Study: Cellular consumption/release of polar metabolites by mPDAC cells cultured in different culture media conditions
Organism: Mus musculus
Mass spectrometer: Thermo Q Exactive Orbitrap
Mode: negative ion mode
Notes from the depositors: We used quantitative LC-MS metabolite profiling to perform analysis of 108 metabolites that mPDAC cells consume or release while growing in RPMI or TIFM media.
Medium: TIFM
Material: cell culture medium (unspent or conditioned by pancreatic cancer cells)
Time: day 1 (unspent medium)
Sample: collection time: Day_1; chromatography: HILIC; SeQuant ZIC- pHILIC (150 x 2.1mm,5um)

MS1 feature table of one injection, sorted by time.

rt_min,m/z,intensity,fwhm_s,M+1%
7.00,423.983,3.1e4,6,-
7.00,162.079,2.0e4,38,-
7.02,137.992,2.9e4,51,-
7.02,121.031,2.0e4,98,-
7.04,304.007,2.8e4,22,-
7.04,104.004,2.0e4,6,-
7.04,131.011,2.0e4,39,-
7.06,325.187,9.8e4,5,-
7.06,133.993,3.3e4,54,-
7.06,380.981,3.0e4,22,-
7.06,184.969,2.4e4,14,-
7.08,192.913,9.0e4,79,-
7.08,423.935,4.8e4,10,-
7.08,115.004,3.2e4,12,-
7.08,350.363,2.0e4,52,-
7.10,101.025,3.2e4,38,-
7.10,406.956,2.7e4,28,-
7.10,143.036,2.2e4,63,-
7.10,462.975,2.1e4,29,-
7.10,523.381,2.0e4,18,-
7.12,160.028,1.7e5,29,-
7.12,306.017,7.9e4,29,-
7.12,224.025,5.8e4,29,-
7.12,115.034,4.6e4,28,-
7.12,128.021,4.1e4,14,-
7.12,128.048,3.7e4,18,-
7.12,309.024,3.5e4,28,-
7.12,133.041,3.4e4,20,-
7.12,334.968,2.7e4,10,-
7.12,93.009,2.5e4,10,-
7.12,256.126,2.3e4,17,-
7.12,212.020,2.0e4,18,-
7.14,384.998,2.1e5,30,20
7.14,133.048,1.9e5,16,-
7.14,133.071,4.2e4,18,-
7.14,131.046,3.5e4,12,-
7.14,128.052,2.7e4,10,-
7.14,196.912,2.4e4,75,-
7.14,279.062,2.4e4,18,-
7.14,553.725,2.4e4,7,-
